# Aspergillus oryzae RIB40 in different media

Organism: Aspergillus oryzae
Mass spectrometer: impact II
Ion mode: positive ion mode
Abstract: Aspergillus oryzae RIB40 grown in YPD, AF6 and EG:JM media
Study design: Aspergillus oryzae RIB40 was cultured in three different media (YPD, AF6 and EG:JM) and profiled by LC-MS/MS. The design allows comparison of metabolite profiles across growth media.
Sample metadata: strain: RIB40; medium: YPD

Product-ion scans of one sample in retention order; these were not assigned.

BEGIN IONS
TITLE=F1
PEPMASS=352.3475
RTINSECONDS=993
144.0171 207
156.8867 200
157.0135 203
158.9567 200
160.9843 203
167.9143 220
169.9016 255
172.8597 331
180.9037 231
187.9159 231
191.9380 324
210.9682 279
221.9487 238
225.0401 220
227.1965 999
237.9463 241
248.8345 382
251.9077 245
260.1962 207
261.8119 214
267.0762 317
281.2617 310
END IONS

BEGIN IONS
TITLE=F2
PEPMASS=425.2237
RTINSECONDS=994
133.0462 292
155.0651 282
211.1391 374
239.1458 371
268.1090 317
278.8823 339
282.2758 996
292.9007 390
294.1997 301
295.1927 358
310.1581 999
311.1589 374
338.1902 447
339.2000 602
346.1349 879
347.1377 289
357.2079 282
360.1917 279
369.1966 450
382.1551 447
387.1614 974
405.1706 786
END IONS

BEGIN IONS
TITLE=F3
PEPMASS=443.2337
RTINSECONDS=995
142.0018 375
149.0165 270
149.9345 278
169.9988 399
176.0331 232
184.0132 278
190.8698 312
197.9504 243
199.0675 361
211.1391 999
224.0444 357
226.0616 253
240.0774 357
245.1234 274
249.0861 274
282.0617 264
285.8520 267
293.7924 291
310.1586 347
312.8369 281
341.9344 232
397.7316 232
END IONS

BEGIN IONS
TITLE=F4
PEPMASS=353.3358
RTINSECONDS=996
125.1264 433
154.0681 764
162.9552 521
167.9725 617
178.0019 463
189.1613 610
195.9724 448
199.1835 962
211.1376 610
213.1966 500
217.9179 507
225.0396 492
227.1975 999
234.8563 448
244.0590 463
245.0326 433
249.8736 433
250.8318 551
252.0779 455
256.1096 478
262.8656 551
280.1272 529
END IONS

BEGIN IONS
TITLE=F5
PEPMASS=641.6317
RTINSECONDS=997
311.3121 92
312.3127 26
329.3212 88
330.3257 36
371.3123 24
387.3066 31
405.3195 42
507.3173 37
508.3179 28
605.4310 111
606.4321 47
607.4313 22
639.6313 999
641.6359 229
END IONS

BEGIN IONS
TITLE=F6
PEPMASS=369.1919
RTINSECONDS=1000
165.0853 184
181.9520 125
211.1393 130
212.0486 119
215.9747 278
225.0411 134
226.0619 151
227.1235 999
240.0768 244
253.9957 218
259.1875 145
268.1105 127
273.9763 119
293.8953 114
303.0758 116
307.9129 119
310.1541 147
323.2250 114
327.2151 156
327.8167 145
330.8737 159
345.2220 145
END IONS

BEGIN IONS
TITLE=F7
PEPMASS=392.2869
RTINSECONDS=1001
133.9211 147
149.0175 999
150.0225 222
167.0283 570
196.9605 154
211.1403 277
226.0632 194
227.1984 178
253.9966 167
271.1524 144
277.8685 152
294.9066 144
295.1937 144
309.0842 141
310.1560 291
311.1669 720
312.1675 253
312.8105 175
318.8303 136
329.1757 390
331.0801 139
370.2188 146
END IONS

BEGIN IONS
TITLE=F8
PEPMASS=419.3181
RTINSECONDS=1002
130.0467 228
149.0183 958
211.1409 521
271.8933 256
280.8647 242
287.8096 242
308.1418 348
313.2024 283
323.2174 235
332.9923 286
333.7892 286
337.1791 293
339.1971 999
339.7669 276
340.2299 232
353.9915 242
363.1727 242
365.8354 239
367.8652 239
374.2113 334
382.7999 228
416.2221 283
END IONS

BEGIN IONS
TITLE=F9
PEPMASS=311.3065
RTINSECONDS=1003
119.0769 323
131.9279 364
139.9876 323
141.0072 335
161.0915 352
164.8665 889
165.8671 439
166.9717 347
180.8649 468
185.8882 531
194.9081 347
196.9599 341
198.0448 341
199.0855 323
204.9283 370
205.8836 329
229.9301 393
231.0414 323
232.9300 323
235.8355 387
254.8662 358
256.2611 999
END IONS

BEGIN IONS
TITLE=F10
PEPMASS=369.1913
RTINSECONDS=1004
165.0864 112
193.1895 82
215.9725 150
227.1238 999
231.0293 100
240.0792 184
241.1762 105
251.9008 82
253.9958 132
254.0952 250
256.9914 84
263.8093 89
264.0515 93
268.9563 87
269.8516 103
278.9917 81
282.1221 81
287.8185 85
288.8726 102
294.8979 85
335.2933 81
356.0704 112
END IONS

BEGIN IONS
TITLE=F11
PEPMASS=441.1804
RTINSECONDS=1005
141.9545 794
145.9600 425
155.9823 294
169.9992 667
171.0003 440
184.0133 641
186.8857 388
198.0322 544
210.0334 414
211.1386 660
212.0435 332
226.0609 999
230.1342 317
238.0594 317
240.0764 432
252.0777 388
254.0929 515
268.1075 313
309.1476 313
309.2421 395
310.1572 377
329.1738 302
END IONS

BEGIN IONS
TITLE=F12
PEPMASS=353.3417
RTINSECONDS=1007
127.0879 267
157.1360 289
171.1519 311
185.1676 156
189.1650 89
199.1841 170
213.1996 242
227.2163 136
241.2311 361
255.2486 109
259.2406 140
274.2598 89
281.2622 134
283.2785 118
287.2753 93
301.2906 109
309.2963 119
311.3108 986
312.3144 189
329.3222 999
330.3249 383
336.1948 156
END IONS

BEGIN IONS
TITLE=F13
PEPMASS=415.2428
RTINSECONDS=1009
211.1410 556
225.0398 230
271.1530 999
282.2777 298
297.0002 255
304.8212 213
313.2057 236
330.8188 298
337.1971 233
357.8659 213
358.2494 272
360.8231 199
363.1968 255
370.1936 301
371.2011 233
372.1777 290
373.2354 278
376.8848 284
377.8483 400
380.8640 210
400.7963 264
413.2637 255
END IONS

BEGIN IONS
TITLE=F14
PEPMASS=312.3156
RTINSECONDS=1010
147.1126 245
164.8695 235
179.1031 195
179.1367 248
195.9564 205
197.1265 223
200.8644 245
213.0157 202
230.8863 255
244.8377 255
250.8978 382
251.8871 180
254.2442 200
254.8659 718
256.2602 999
258.8620 341
267.1277 192
270.2758 266
272.8763 207
277.2137 410
279.2298 309
295.2291 187
END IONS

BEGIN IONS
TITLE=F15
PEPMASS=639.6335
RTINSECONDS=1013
133.0452 30
211.1394 22
311.3123 105
312.3158 27
329.3224 125
330.3224 27
387.3090 25
507.3192 73
508.3188 26
509.3189 39
510.3248 14
511.3115 14
526.3282 17
542.7184 16
544.0435 16
554.1465 19
569.9628 16
603.0601 16
605.4285 92
606.4340 54
607.4314 27
639.6315 999
END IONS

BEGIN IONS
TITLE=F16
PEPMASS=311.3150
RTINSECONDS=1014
133.0807 171
133.0954 167
181.9853 187
193.0127 255
201.1641 155
247.8981 155
250.8347 157
254.8648 261
255.8673 201
256.2609 999
257.2598 225
258.8592 157
265.8603 169
266.8528 159
268.9110 328
270.2740 193
271.9406 173
272.8750 259
274.8747 227
277.2127 392
279.2293 446
290.8855 237
END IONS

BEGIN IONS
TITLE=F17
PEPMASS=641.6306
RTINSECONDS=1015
119.0297 315
125.1260 134
133.0442 444
145.1165 150
149.0384 378
167.0510 151
171.1514 310
199.1841 177
213.1980 365
273.2611 239
309.2953 191
311.3107 509
312.3130 292
313.3172 165
329.3219 999
330.3270 402
346.8169 146
387.1792 136
437.9103 129
605.4316 272
619.3957 132
639.6266 196
END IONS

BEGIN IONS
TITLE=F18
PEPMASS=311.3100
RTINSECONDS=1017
135.1119 312
153.1222 678
153.9052 477
158.8915 302
159.9761 472
164.8687 518
165.9417 280
168.8911 399
180.8660 449
180.9032 321
191.8319 330
202.9459 312
205.0737 312
207.0273 344
224.8291 500
227.8772 316
251.8967 376
254.2465 371
254.8659 394
256.2605 999
257.2650 312
270.2744 408
END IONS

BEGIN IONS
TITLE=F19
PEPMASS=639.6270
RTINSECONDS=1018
119.0297 193
127.0879 120
133.0441 304
134.0416 114
143.1182 156
149.0400 132
189.1608 168
209.0073 186
211.1380 101
213.1991 159
227.2144 118
259.2419 113
309.1315 104
309.2975 113
311.3111 647
312.3148 216
313.3121 156
329.3211 999
330.3278 173
371.3153 140
605.4260 282
606.4343 261
END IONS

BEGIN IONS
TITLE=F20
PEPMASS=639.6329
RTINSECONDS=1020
119.0308 362
133.0442 380
149.0398 115
171.1517 113
189.1614 138
195.2059 130
211.1425 123
227.2163 133
295.2804 113
300.0439 113
310.2988 162
311.3112 999
312.3152 427
313.2945 167
327.3057 117
329.3235 996
339.1922 116
346.0304 113
482.7386 117
605.4266 318
606.4355 126
639.6362 112
END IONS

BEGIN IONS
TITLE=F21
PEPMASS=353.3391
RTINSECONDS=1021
125.1267 162
127.0883 226
139.1430 132
157.1351 331
171.1517 301
185.1672 267
199.1821 228
211.1416 159
213.2009 148
217.1943 174
227.2153 238
241.2315 209
242.2350 164
245.2269 174
255.2465 130
256.2499 147
281.2646 297
309.2949 355
311.3117 999
312.3152 200
329.3228 965
330.3243 300
END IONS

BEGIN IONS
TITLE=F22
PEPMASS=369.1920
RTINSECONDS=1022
129.0486 400
170.1125 155
210.0302 187
215.9739 317
226.0647 201
227.1244 999
231.0843 199
240.0788 270
250.9970 164
254.0004 289
254.0915 185
257.8293 213
273.8083 183
281.1997 192
282.1249 280
303.0744 183
309.0457 183
310.8328 187
312.8545 176
325.0162 157
365.2804 183
366.2896 162
END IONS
